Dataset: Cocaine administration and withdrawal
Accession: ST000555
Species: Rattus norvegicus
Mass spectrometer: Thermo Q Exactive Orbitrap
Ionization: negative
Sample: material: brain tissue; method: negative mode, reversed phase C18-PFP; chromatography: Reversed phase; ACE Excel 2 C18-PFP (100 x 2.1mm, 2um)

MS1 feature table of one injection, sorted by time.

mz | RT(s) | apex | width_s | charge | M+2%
591.9 | 37 | 1.9e4 | 3 | - | -
660.8 | 37 | 1.9e4 | 2 | - | -
842.1 | 37 | 1.9e4 | 1 | - | -
565.1 | 37 | 1.7e4 | 2 | - | -
228.1 | 37 | 1.7e4 | 2 | - | -
561.3 | 37 | 1.7e4 | 2 | - | -
265.0 | 37 | 1.1e4 | 2 | - | -
483.0 | 37 | 8.9e3 | 2 | - | -
831.4 | 37 | 6.9e3 | 2 | - | -
944.9 | 37 | 6.9e3 | 3 | - | -
515.9 | 37 | 2.6e4 | 2 | - | -
301.2 | 37 | 1.8e4 | 6 | - | -
233.2 | 37 | 1.2e4 | 2 | - | -
846.3 | 37 | 1.0e4 | 2 | - | -
584.0 | 37 | 8.2e3 | 2 | - | -
309.1 | 38 | 3.4e4 | 5 | - | -
302.2 | 38 | 3.3e4 | 4 | - | -
204.0 | 38 | 3.0e4 | 2 | - | -
159.1 | 38 | 1.8e4 | 3 | - | -
158.0 | 38 | 1.2e4 | 2 | - | -
339.1 | 38 | 3.0e4 | 2 | - | -
455.9 | 38 | 2.2e4 | 5 | - | -
628.0 | 38 | 2.1e4 | 2 | - | -
546.1 | 38 | 2.0e4 | 2 | - | -
249.1 | 38 | 1.7e4 | 4 | - | -
517.0 | 38 | 1.6e4 | 6 | - | -
271.1 | 39 | 3.7e4 | 4 | - | -
823.6 | 39 | 3.7e4 | 2 | - | -
361.0 | 39 | 3.6e4 | 5 | - | -
377.1 | 39 | 3.2e4 | 4 | - | -
329.9 | 39 | 3.2e4 | 2 | - | -
451.0 | 39 | 3.1e4 | 3 | - | -
838.9 | 39 | 2.9e4 | 2 | - | -
457.8 | 39 | 2.9e4 | 3 | - | -
511.6 | 39 | 2.8e4 | 2 | - | -
644.1 | 39 | 2.8e4 | 4 | - | -
391.9 | 39 | 2.8e4 | 6 | - | -
564.0 | 39 | 2.7e4 | 5 | - | -
413.1 | 39 | 2.6e4 | 4 | - | -
859.1 | 39 | 2.6e4 | 3 | - | -
814.1 | 39 | 2.6e4 | 3 | - | -
532.8 | 39 | 2.5e4 | 2 | - | -
507.0 | 39 | 2.5e4 | 4 | - | -
466.0 | 39 | 2.4e4 | 4 | - | -
526.7 | 39 | 2.3e4 | 4 | - | -
429.0 | 39 | 2.3e4 | 3 | - | -
529.9 | 39 | 2.3e4 | 2 | - | -
434.9 | 39 | 2.3e4 | 4 | - | -
628.9 | 39 | 2.3e4 | 4 | - | -
886.0 | 39 | 2.3e4 | 2 | - | -
962.7 | 39 | 2.2e4 | 4 | - | -
495.2 | 39 | 2.2e4 | 5 | - | -
528.8 | 39 | 2.2e4 | 4 | - | -
662.9 | 39 | 2.2e4 | 3 | - | -
544.9 | 39 | 2.1e4 | 4 | - | -
648.6 | 39 | 2.1e4 | 3 | - | -
746.0 | 39 | 2.1e4 | 4 | - | -
808.3 | 39 | 2.1e4 | 3 | - | -
913.8 | 39 | 2.1e4 | 4 | - | -
742.7 | 39 | 2.0e4 | 2 | - | -
503.0 | 39 | 2.0e4 | 2 | - | -
787.9 | 39 | 2.0e4 | 3 | - | -
414.9 | 39 | 2.0e4 | 4 | - | -
688.0 | 39 | 1.9e4 | 3 | - | -
198.1 | 39 | 1.9e4 | 3 | - | -
718.1 | 39 | 1.8e4 | 3 | - | -
699.9 | 39 | 1.7e4 | 4 | - | -
694.6 | 39 | 1.7e4 | 5 | - | -
836.8 | 39 | 1.7e4 | 2 | - | -
247.1 | 39 | 1.6e4 | 5 | - | -
978.5 | 39 | 1.4e4 | 3 | - | -
679.6 | 39 | 1.4e4 | 6 | - | -
292.0 | 39 | 3.9e4 | 2 | - | -
252.1 | 39 | 3.7e4 | 4 | - | -
798.8 | 39 | 3.6e4 | 3 | - | -
598.7 | 39 | 3.5e4 | 2 | - | -
650.6 | 39 | 3.5e4 | 3 | - | -
331.1 | 39 | 3.5e4 | 4 | - | -
350.7 | 39 | 3.5e4 | 3 | - | -
863.0 | 39 | 3.3e4 | 2 | - | -
926.0 | 39 | 3.3e4 | 3 | 1 | -
313.2 | 39 | 3.2e4 | 2 | - | -
388.9 | 39 | 3.2e4 | 4 | - | -
789.6 | 39 | 3.0e4 | 2 | - | -
892.7 | 39 | 3.0e4 | 2 | - | -
482.7 | 39 | 3.0e4 | 4 | - | -
296.0 | 39 | 2.9e4 | 3 | - | -
757.7 | 39 | 2.9e4 | 4 | - | -
816.7 | 39 | 2.8e4 | 2 | 1 | -
405.0 | 39 | 2.8e4 | 4 | - | -
853.9 | 39 | 2.7e4 | 5 | - | -
290.0 | 39 | 2.7e4 | 4 | - | -
642.9 | 39 | 2.5e4 | 2 | - | -
959.8 | 39 | 2.5e4 | 2 | - | -
432.9 | 39 | 2.5e4 | 4 | - | -
462.0 | 39 | 2.5e4 | 2 | - | -
739.6 | 39 | 2.4e4 | 3 | - | -
674.8 | 39 | 2.4e4 | 3 | - | -
505.0 | 39 | 2.4e4 | 2 | - | -
421.9 | 39 | 2.4e4 | 3 | - | -
582.8 | 39 | 2.4e4 | 4 | - | -
273.0 | 39 | 2.4e4 | 5 | - | -
451.9 | 39 | 2.3e4 | 5 | - | -
774.7 | 39 | 2.3e4 | 2 | - | -
810.7 | 39 | 2.2e4 | 4 | - | -
535.5 | 39 | 2.2e4 | 3 | - | -
644.8 | 39 | 2.2e4 | 5 | - | -
981.7 | 39 | 2.2e4 | 3 | - | -
750.9 | 39 | 2.2e4 | 5 | - | -
453.4 | 39 | 2.1e4 | 4 | - | -
767.9 | 39 | 2.1e4 | 2 | - | -
560.8 | 39 | 2.1e4 | 2 | - | -
660.0 | 39 | 2.1e4 | 4 | - | -
491.9 | 39 | 2.1e4 | 4 | - | -
635.8 | 39 | 2.1e4 | 3 | - | -
625.9 | 39 | 2.1e4 | 2 | - | -
897.7 | 39 | 2.1e4 | 6 | - | -
521.7 | 39 | 2.0e4 | 4 | - | -
449.0 | 39 | 2.0e4 | 4 | - | -
486.9 | 39 | 2.0e4 | 5 | - | -
478.9 | 39 | 2.0e4 | 4 | - | -
499.0 | 39 | 2.0e4 | 4 | - | -
557.1 | 39 | 2.0e4 | 2 | - | -
410.0 | 39 | 2.0e4 | 4 | - | -
472.8 | 39 | 2.0e4 | 3 | - | -
689.0 | 39 | 1.9e4 | 3 | - | -
793.9 | 39 | 1.9e4 | 4 | 1 | -
695.5 | 39 | 1.9e4 | 2 | - | -
538.9 | 39 | 1.9e4 | 3 | - | -
437.9 | 39 | 1.9e4 | 2 | - | -
153.1 | 39 | 1.8e4 | 6 | - | -
572.9 | 39 | 1.8e4 | 3 | - | -
513.8 | 39 | 1.8e4 | 3 | - | -
663.8 | 39 | 1.8e4 | 4 | - | -
933.9 | 39 | 1.8e4 | 3 | - | -
738.8 | 39 | 1.8e4 | 3 | - | -
594.7 | 39 | 1.7e4 | 3 | - | -
771.7 | 39 | 1.7e4 | 2 | - | -
230.0 | 39 | 1.6e4 | 4 | - | -
882.1 | 39 | 1.6e4 | 3 | - | -
463.0 | 39 | 1.6e4 | 6 | - | -
835.6 | 39 | 1.6e4 | 4 | - | -
512.8 | 39 | 1.5e4 | 3 | - | -
624.8 | 39 | 1.5e4 | 4 | - | -
646.8 | 39 | 1.3e4 | 4 | - | -
163.0 | 39 | 1.3e4 | 3 | - | -
242.1 | 39 | 1.3e4 | 4 | - | -
933.0 | 39 | 1.2e4 | 3 | - | -
813.0 | 39 | 1.2e4 | 5 | - | -
844.8 | 39 | 3.3e4 | 4 | - | -
903.9 | 39 | 3.3e4 | 2 | - | -
473.8 | 39 | 3.2e4 | 3 | - | -
570.7 | 39 | 3.2e4 | 3 | - | -
735.0 | 39 | 3.2e4 | 4 | - | -
558.0 | 39 | 3.1e4 | 3 | - | -
537.1 | 39 | 3.1e4 | 4 | - | -
422.9 | 39 | 3.0e4 | 4 | - | -
870.0 | 39 | 3.0e4 | 2 | - | -
262.2 | 39 | 3.0e4 | 3 | - | -
797.2 | 39 | 3.0e4 | 4 | - | -
965.6 | 39 | 2.9e4 | 4 | 1 | -
423.9 | 39 | 2.9e4 | 3 | - | -
629.8 | 39 | 2.9e4 | 4 | - | -
320.0 | 39 | 2.9e4 | 3 | - | -
419.9 | 39 | 2.9e4 | 2 | - | -
508.0 | 39 | 2.8e4 | 2 | - | -
657.8 | 39 | 2.8e4 | 3 | 1 | -
219.0 | 39 | 2.7e4 | 6 | - | -
380.0 | 39 | 2.7e4 | 4 | - | -
439.0 | 39 | 2.7e4 | 2 | - | -
976.8 | 39 | 2.6e4 | 4 | - | -
288.1 | 39 | 2.5e4 | 4 | - | -
551.2 | 39 | 2.5e4 | 3 | - | -
415.9 | 39 | 2.5e4 | 3 | - | -
407.8 | 39 | 2.4e4 | 4 | - | -
444.0 | 39 | 2.4e4 | 3 | - | -
389.9 | 39 | 2.3e4 | 3 | - | -
453.9 | 39 | 2.3e4 | 5 | - | -
282.2 | 39 | 2.3e4 | 5 | - | -
733.0 | 39 | 2.3e4 | 3 | - | -
603.9 | 39 | 2.3e4 | 6 | - | -
550.1 | 39 | 2.2e4 | 4 | - | -
712.8 | 39 | 2.2e4 | 5 | - | -
439.9 | 39 | 2.2e4 | 3 | - | -
705.9 | 39 | 2.2e4 | 4 | - | -
923.8 | 39 | 2.2e4 | 2 | - | -
212.1 | 39 | 2.1e4 | 4 | - | -
857.8 | 39 | 2.1e4 | 2 | - | -
992.9 | 39 | 2.1e4 | 3 | - | -
623.7 | 39 | 2.1e4 | 4 | - | -
589.8 | 39 | 2.0e4 | 2 | - | -
792.9 | 39 | 2.0e4 | 3 | - | -
733.9 | 39 | 2.0e4 | 4 | - | -
850.7 | 39 | 1.9e4 | 3 | - | -
504.0 | 39 | 1.9e4 | 4 | - | -
622.9 | 39 | 1.9e4 | 4 | - | -
500.0 | 39 | 1.9e4 | 3 | - | -
480.2 | 39 | 1.8e4 | 3 | - | -
254.0 | 39 | 1.8e4 | 4 | - | -
632.9 | 39 | 1.8e4 | 4 | - | -
